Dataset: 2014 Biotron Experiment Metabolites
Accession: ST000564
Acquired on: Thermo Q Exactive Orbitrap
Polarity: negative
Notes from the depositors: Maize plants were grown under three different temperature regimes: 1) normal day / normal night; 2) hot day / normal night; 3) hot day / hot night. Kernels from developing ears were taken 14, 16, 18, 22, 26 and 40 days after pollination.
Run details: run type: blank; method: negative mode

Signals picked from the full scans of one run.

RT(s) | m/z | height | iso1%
52 | 159.0103 | 8.7e4 | -
52 | 197.9628 | 4.2e4 | -
52 | 387.1144 | 1.9e4 | -
53 | 170.8706 | 5.6e4 | -
53 | 179.9363 | 3.4e4 | -
53 | 174.9497 | 2.6e4 | -
53 | 137.0061 | 2.2e4 | -
53 | 218.9995 | 1.5e4 | -
53 | 89.0239 | 1.2e5 | -
53 | 126.8810 | 3.1e4 | -
53 | 98.9554 | 2.2e4 | -
53 | 197.0290 | 2.1e4 | -
53 | 190.8881 | 1.7e4 | -
53 | 204.9839 | 1.6e4 | -
53 | 178.9775 | 1.9e5 | -
53 | 196.9410 | 1.6e5 | -
53 | 334.9107 | 1.3e5 | -
53 | 206.9725 | 1.3e5 | -
53 | 154.9465 | 7.5e4 | -
53 | 145.9306 | 7.3e4 | -
53 | 209.9269 | 6.5e4 | -
53 | 328.8935 | 5.4e4 | -
53 | 303.9135 | 4.8e4 | -
53 | 285.9084 | 3.9e4 | -
53 | 396.8813 | 3.4e4 | -
53 | 83.0357 | 3.2e4 | -
53 | 246.9365 | 2.4e4 | -
53 | 241.8920 | 2.1e4 | -
53 | 205.9358 | 1.9e4 | -
53 | 307.8555 | 1.7e4 | -
54 | 197.9398 | 1.6e5 | -
54 | 166.9077 | 5.3e4 | -
54 | 233.9305 | 4.7e4 | -
54 | 365.8839 | 2.5e4 | -
54 | 128.8781 | 2.5e4 | -
54 | 275.9181 | 2.2e4 | -
54 | 145.0505 | 1.9e4 | -
54 | 266.9231 | 1.1e5 | -
54 | 199.9357 | 1.0e5 | -
54 | 112.9822 | 4.6e4 | -
